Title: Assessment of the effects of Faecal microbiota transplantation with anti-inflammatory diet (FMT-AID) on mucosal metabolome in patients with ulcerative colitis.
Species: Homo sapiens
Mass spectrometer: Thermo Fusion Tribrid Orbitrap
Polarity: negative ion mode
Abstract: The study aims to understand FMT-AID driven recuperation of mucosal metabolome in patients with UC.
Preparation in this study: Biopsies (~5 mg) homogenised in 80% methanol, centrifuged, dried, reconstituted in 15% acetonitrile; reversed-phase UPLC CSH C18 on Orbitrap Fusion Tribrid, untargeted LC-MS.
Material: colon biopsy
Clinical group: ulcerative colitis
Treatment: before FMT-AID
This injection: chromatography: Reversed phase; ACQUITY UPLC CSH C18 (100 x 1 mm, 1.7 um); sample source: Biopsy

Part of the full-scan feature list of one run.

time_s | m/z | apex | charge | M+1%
436 | 211.918 | 1.1e4 | - | -
436 | 496.278 | 1.0e4 | - | -
436 | 486.257 | 9.3e3 | - | -
436 | 360.193 | 9.2e3 | - | -
437 | 495.210 | 1.1e5 | 1 | 20
437 | 91.013 | 4.4e4 | - | -
437 | 175.959 | 3.9e4 | - | -
437 | 528.229 | 3.8e4 | - | -
437 | 559.310 | 3.1e4 | - | -
437 | 293.115 | 2.1e4 | - | -
437 | 199.059 | 1.3e4 | - | -
437 | 504.229 | 1.2e4 | - | -
437 | 486.221 | 1.1e4 | - | -
437 | 448.146 | 8.7e3 | - | -
437 | 305.018 | 7.1e3 | - | -
437 | 541.300 | 7.0e3 | - | -
439 | 746.337 | 7.7e4 | 1 | 37
439 | 144.045 | 6.5e4 | - | -
439 | 145.050 | 2.1e4 | - | -
439 | 598.321 | 1.8e4 | - | -
439 | 429.236 | 7.7e3 | - | -
441 | 90.994 | 4.2e4 | - | -
441 | 696.358 | 3.7e4 | 1 | 33
441 | 225.113 | 3.3e4 | - | -
441 | 186.077 | 2.9e4 | - | -
441 | 112.999 | 2.0e4 | - | -
441 | 390.171 | 1.6e4 | - | -
441 | 328.224 | 1.2e4 | - | -
441 | 701.301 | 1.2e4 | - | -
441 | 112.988 | 1.1e4 | - | -
441 | 116.931 | 8.5e3 | - | -
441 | 320.887 | 7.9e3 | - | -
441 | 166.975 | 6.3e3 | - | -
443 | 528.268 | 3.6e4 | - | -
443 | 745.898 | 3.5e4 | - | -
443 | 744.390 | 1.7e4 | - | -
443 | 424.188 | 1.1e4 | - | -
443 | 784.151 | 7.7e3 | - | -
443 | 142.087 | 6.9e3 | - | -
445 | 321.095 | 5.4e4 | - | -
445 | 506.189 | 2.5e4 | - | -
445 | 277.156 | 2.0e4 | - | -
445 | 659.305 | 1.7e4 | - | -
445 | 922.465 | 1.3e4 | - | -
445 | 173.538 | 1.2e4 | - | -
445 | 413.241 | 1.2e4 | - | -
445 | 865.443 | 1.1e4 | - | -
445 | 391.199 | 1.1e4 | - | -
445 | 222.950 | 1.0e4 | - | -
445 | 377.183 | 9.7e3 | - | -
446 | 845.887 | 1.2e5 | 2 | 91
446 | 659.363 | 1.1e5 | 1 | 37
446 | 230.956 | 5.3e4 | - | -
446 | 436.173 | 2.7e4 | - | -
446 | 372.214 | 2.5e4 | - | -
446 | 392.165 | 2.0e4 | - | -
446 | 537.184 | 1.1e4 | - | -
446 | 439.068 | 9.9e3 | - | -
448 | 445.213 | 4.3e4 | - | -
448 | 90.995 | 2.5e4 | - | -
448 | 172.098 | 2.5e4 | - | -
448 | 383.230 | 2.0e4 | - | -
448 | 438.979 | 1.4e4 | - | -
448 | 558.261 | 1.2e4 | - | -
448 | 248.078 | 8.0e3 | - | -
448 | 330.921 | 6.4e3 | - | -
450 | 186.114 | 1.1e5 | - | -
450 | 701.348 | 7.8e4 | 1 | 28
450 | 192.067 | 6.2e4 | - | -
450 | 459.246 | 5.6e4 | - | -
450 | 211.061 | 2.7e4 | - | -
450 | 843.495 | 2.6e4 | - | -
450 | 233.043 | 1.8e4 | - | -
450 | 600.279 | 1.1e4 | - | -
450 | 103.004 | 1.1e4 | - | -
450 | 159.103 | 1.0e4 | - | -
450 | 174.056 | 8.6e3 | - | -
450 | 423.262 | 8.3e3 | - | -
450 | 557.294 | 7.1e3 | - | -
450 | 100.926 | 6.8e3 | - | -
450 | 132.948 | 6.2e3 | - | -
452 | 473.226 | 7.9e4 | - | -
452 | 527.215 | 6.8e4 | - | -
452 | 275.104 | 5.3e4 | - | -
452 | 357.215 | 1.7e4 | - | -
452 | 472.278 | 1.7e4 | - | -
452 | 541.299 | 1.2e4 | - | -
452 | 593.331 | 1.2e4 | - | -
452 | 443.251 | 7.9e3 | - | -
452 | 88.012 | 6.8e3 | - | -
452 | 117.925 | 6.7e3 | - | -
452 | 174.981 | 6.6e3 | - | -
453 | 340.224 | 5.6e4 | 1 | 20
453 | 319.096 | 4.5e4 | - | -
453 | 543.279 | 2.9e4 | - | -
453 | 458.262 | 2.5e4 | - | -
453 | 330.204 | 2.3e4 | - | -
453 | 593.224 | 1.8e4 | - | -
453 | 349.907 | 1.3e4 | - | -
453 | 259.934 | 1.0e4 | - | -
